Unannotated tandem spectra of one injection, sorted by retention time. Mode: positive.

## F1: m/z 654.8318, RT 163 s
<mz_values>337.0244 393.0872 525.1791 581.2424 582.2469 637.3045 638.3098</mz_values>
<intensity_values>50 48 164 546 190 999 619</intensity_values>

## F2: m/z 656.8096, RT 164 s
<mz_values>526.1841 527.1890 581.2388 582.2486 583.2477 637.3041 639.3130 640.3137 654.3376 656.8110</mz_values>
<intensity_values>42 69 152 76 378 417 999 193 70 133</intensity_values>

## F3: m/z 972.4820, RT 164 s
<mz_values>581.2424 637.3038 638.3091 654.3305 655.3320 972.4791</mz_values>
<intensity_values>124 999 127 343 42 251</intensity_values>

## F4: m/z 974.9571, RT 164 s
<mz_values>581.2415 637.3048 638.3055 639.3137 654.3294 659.2849 660.2821 974.9529</mz_values>
<intensity_values>149 999 162 56 214 697 72 795</intensity_values>

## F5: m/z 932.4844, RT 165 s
<mz_values>581.2440 637.3050 654.3303 932.4824</mz_values>
<intensity_values>106 999 407 105</intensity_values>

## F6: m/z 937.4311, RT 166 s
<mz_values>301.1408 659.2866 937.4378</mz_values>
<intensity_values>340 999 896</intensity_values>

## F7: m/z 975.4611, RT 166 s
<mz_values>339.2443 582.2466 637.3008 637.3353 638.2963 638.3199 638.3582 654.3279 654.3422 655.3342 659.2891 660.2833 660.3044 662.2893 675.2704 915.1623 915.2040 915.2454 944.4506 957.1608 957.4970 958.6285 966.9735 975.4684</mz_values>
<intensity_values>36 209 771 126 179 370 49 152 181 33 759 157 50 37 63 146 44 49 44 60 60 75 45 999</intensity_values>

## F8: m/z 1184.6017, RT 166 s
<mz_values>397.1997 531.2733 548.3001 637.3079 654.3301 1184.5944</mz_values>
<intensity_values>47 999 87 150 61 658</intensity_values>

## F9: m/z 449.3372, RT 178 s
<mz_values>59.0621 88.1115 363.3069 389.2509 431.2874 431.3225 449.3408</mz_values>
<intensity_values>283 12 18 11 12 12 999</intensity_values>

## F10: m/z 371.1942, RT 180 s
<mz_values>59.0625 73.0493 88.1135 111.0450 129.0559 250.9728 259.1893 266.9988 268.9767 281.0446 281.0595 353.2970 353.3339 354.3005 354.3391 354.3513 355.0675 356.2343</mz_values>
<intensity_values>999 175 79 141 265 114 125 556 206 45 119 148 52 229 97 112 972 45</intensity_values>

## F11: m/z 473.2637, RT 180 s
<mz_values>59.0617 88.1132 195.0644 301.1349 413.1782 413.2683 415.2723 473.2639</mz_values>
<intensity_values>117 21 29 23 14 21 7 999</intensity_values>

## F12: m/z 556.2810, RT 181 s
<mz_values>159.0799 207.0316 209.0292 223.0622 224.0641 225.0596 266.9987 268.0017 268.9967 281.0489 282.0542 283.0466 299.0786 355.0691 356.0710 357.0685 371.1024 372.0992 373.0987 483.1926 521.1326 539.1494 539.2572 556.2750</mz_values>
<intensity_values>132 53 47 162 52 109 77 56 94 98 56 137 44 207 138 593 320 220 999 100 53 155 904 204</intensity_values>

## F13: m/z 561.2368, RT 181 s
<mz_values>59.0617 88.1105 283.1472 283.2215 375.0956 457.2843 501.1150 501.3188 502.3069 524.9152 526.4027 544.1376 561.2344</mz_values>
<intensity_values>13 10 9 12 11 12 12 9 26 9 19 10 999</intensity_values>

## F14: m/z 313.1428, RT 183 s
<mz_values>91.0542 149.0220 205.0842</mz_values>
<intensity_values>773 999 290</intensity_values>

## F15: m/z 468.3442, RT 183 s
<mz_values>62.0615 75.0452 124.0202 133.0891 142.0265 173.0182 177.1072 283.1711 308.2964 327.3233 379.3708 415.3933 425.3017 425.3332 450.3408 451.3686 451.3993 468.3449</mz_values>
<intensity_values>19 16 6 7 7 9 6 17 16 34 7 9 138 9 109 7 10 999</intensity_values>

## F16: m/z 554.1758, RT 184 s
<mz_values>207.0310 223.0629 266.9981 281.0513 297.0811 355.0690 371.1013 519.1396 537.1508 537.4292 554.1752</mz_values>
<intensity_values>73 246 152 198 51 685 999 58 93 40 306</intensity_values>

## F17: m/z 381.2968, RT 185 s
<mz_values>102.1264 103.0861 103.1317 149.0228 150.0276 251.0455 252.0444 260.9597 279.1608 321.0146 321.2116 345.3145 363.3137 363.3402 364.2303 364.3057 381.2979</mz_values>
<intensity_values>179 8 60 25 9 10 16 20 23 11 35 11 9 25 12 14 999</intensity_values>

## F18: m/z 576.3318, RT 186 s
<mz_values>119.0867 133.0623 149.0199 206.0875 263.1284 279.1612 280.1562 280.1742 281.1631 307.1061 397.1986 411.1843 531.2766 535.2373 559.3195 576.3397</mz_values>
<intensity_values>232 81 115 85 75 90 51 62 139 47 193 175 971 41 95 999</intensity_values>

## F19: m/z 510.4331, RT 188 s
<mz_values>88.1139 104.1071 133.0860 184.0726 283.1756 299.2917 325.2146 327.3077 409.2717 457.4020 475.3387 492.3526 493.4087 508.7042 510.4371</mz_values>
<intensity_values>27 56 52 162 66 24 39 25 40 29 30 59 480 38 999</intensity_values>

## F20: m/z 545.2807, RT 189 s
<mz_values>183.0418 229.0023 267.0982 379.1090 435.1707 485.1992 545.2799</mz_values>
<intensity_values>128 262 49 110 999 67 747</intensity_values>

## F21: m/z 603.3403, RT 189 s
<mz_values>59.0623 223.0927 301.1399 325.1665 325.2683 439.2021 440.3714 481.2250 507.1725 542.9167 543.2062 543.2275 545.3267 603.3427</mz_values>
<intensity_values>30 14 8 13 63 116 15 47 5 17 6 11 17 999</intensity_values>

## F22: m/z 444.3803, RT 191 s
<mz_values>59.0616 185.1119 185.1239 310.2116 323.2281 324.2293 384.2521 384.2842 427.3842 444.3783</mz_values>
<intensity_values>138 44 49 121 322 999 270 74 105 716</intensity_values>

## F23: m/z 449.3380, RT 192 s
<mz_values>59.0622 104.9912 171.1178 307.2441 313.2906 315.2249 367.2797 372.1073 389.2554 407.2611 414.3309 449.3376</mz_values>
<intensity_values>292 16 17 28 14 14 272 18 172 34 16 999</intensity_values>

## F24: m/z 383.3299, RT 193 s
<mz_values>301.1397 323.2260 383.3297</mz_values>
<intensity_values>75 999 535</intensity_values>

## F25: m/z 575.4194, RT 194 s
<mz_values>59.0613 149.0224 150.0258 205.0865 206.0892 279.1584 280.1622 310.2832 387.3053 499.3567 515.3348 517.3654 540.0665 557.4821 575.4207</mz_values>
<intensity_values>46 167 61 108 92 297 233 18 138 42 13 75 23 25 999</intensity_values>

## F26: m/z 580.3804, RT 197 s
<mz_values>219.1704 301.1394 302.1433</mz_values>
<intensity_values>87 999 990</intensity_values>

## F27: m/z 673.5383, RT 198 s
<mz_values>301.1410 329.2427 367.2855 389.2678 399.2383 400.2420 468.3837 548.0444 560.0630 613.4675 613.5034 638.4499 638.4703 656.4782 673.5286</mz_values>
<intensity_values>58 969 158 62 49 59 60 49 63 47 76 55 149 57 999</intensity_values>

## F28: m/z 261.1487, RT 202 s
<mz_values>54.9862 98.9758 99.9782 140.0018 140.0148 141.0052 158.9959 160.0391 177.0404 178.0569 201.0299 201.0469 201.0610 244.1245</mz_values>
<intensity_values>123 999 310 269 49 147 156 628 165 221 234 176 352 129</intensity_values>

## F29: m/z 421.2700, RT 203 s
<mz_values>59.0623 112.9989 169.0232 257.0009 300.9966 326.0323 361.1484 375.3183 404.1422</mz_values>
<intensity_values>354 89 999 134 218 76 477 81 168</intensity_values>

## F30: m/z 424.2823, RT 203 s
<mz_values>88.1084 109.1022 133.0826 237.1430 237.1569 266.1490 308.2839 323.2295 341.2274 383.2463 406.4216 407.2124 407.3377 424.2790</mz_values>
<intensity_values>40 74 65 278 131 195 199 999 52 83 86 115 201 608</intensity_values>

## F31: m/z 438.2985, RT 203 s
<mz_values>113.0010 169.0258 239.1505 378.1329 397.2887 421.2715 421.3582 438.2989</mz_values>
<intensity_values>83 412 85 180 137 999 56 253</intensity_values>

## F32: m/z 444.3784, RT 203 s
<mz_values>59.0619 71.0851 88.1131 105.0387 185.1198 211.0863 212.0906 311.2909 323.2135 324.2314 324.2458 363.2909 377.3390 395.3394 427.3525 427.3842 444.3814</mz_values>
<intensity_values>216 11 24 52 13 18 92 123 46 34 34 24 12 38 26 144 999</intensity_values>

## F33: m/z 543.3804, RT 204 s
<mz_values>149.0729 294.2765 336.2905 413.3216 508.3291 525.3752 543.3860</mz_values>
<intensity_values>81 45 215 999 41 593 664</intensity_values>

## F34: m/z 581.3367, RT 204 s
<mz_values>59.0679 301.1377 302.1441 302.1706 303.1454 356.0677 525.2208 564.5654 581.3408</mz_values>
<intensity_values>16 83 150 11 97 9 7 14 999</intensity_values>

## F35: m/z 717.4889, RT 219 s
<mz_values>371.2496 387.2826 544.3708 576.5115 717.4924</mz_values>
<intensity_values>120 32 507 69 999</intensity_values>

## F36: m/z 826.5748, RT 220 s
<mz_values>307.2177 387.2790 391.2704 435.3539 436.3467 480.3410 531.2684 545.3878 560.4026 653.4513 653.4824 808.5972 811.5505 826.5792</mz_values>
<intensity_values>247 174 14 12 18 237 19 17 194 17 10 19 15 999</intensity_values>

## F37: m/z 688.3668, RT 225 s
<mz_values>113.1351 133.0852 149.0227 150.0255 151.0316 167.0305 205.0885 206.0906 271.1371 279.1570 279.1794 280.1639 281.1656 391.2843 392.2925 393.2898 397.2207 403.1996 410.2853 410.3225 411.1974 431.2311 483.3681 525.4189 547.4456 547.4692 549.2800 551.2758 551.3010 573.5017 628.1476 653.4912 671.3355 671.4449 671.4952 688.3623</mz_values>
<intensity_values>129 46 600 171 74 216 73 77 61 336 72 334 252 944 629 560 73 49 87 50 152 108 172 98 86 266 115 220 68 173 77 212 541 80 95 999</intensity_values>

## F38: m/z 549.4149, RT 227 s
<mz_values>119.0850 133.0878 160.9876 204.9857 273.1229 317.1045 317.1189 377.1196 377.1389 489.2517 490.2628 532.2828 532.3807 540.9010 549.4128</mz_values>
<intensity_values>27 29 25 58 37 150 57 44 50 625 36 97 48 167 999</intensity_values>

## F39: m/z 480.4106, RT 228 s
<mz_values>88.1127 89.1154 90.1189 167.9936 174.1275 281.0509 336.3276 339.2884 392.2869 439.3195 445.3607 462.2489 463.4001</mz_values>
<intensity_values>999 422 41 342 41 42 44 101 60 820 52 197 163</intensity_values>

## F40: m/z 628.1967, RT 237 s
<mz_values>207.0314 223.0620 266.9988 281.0505 297.0822 341.0178 355.0699 371.1014 429.0883 445.1199 593.1572 611.1689 628.1942</mz_values>
<intensity_values>55 252 163 175 73 160 820 999 146 303 88 62 824</intensity_values>

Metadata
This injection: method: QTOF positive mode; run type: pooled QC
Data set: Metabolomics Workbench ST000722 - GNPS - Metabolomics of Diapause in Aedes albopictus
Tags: Metabolomics Workbench, ST000722, MS analysis
MassIVE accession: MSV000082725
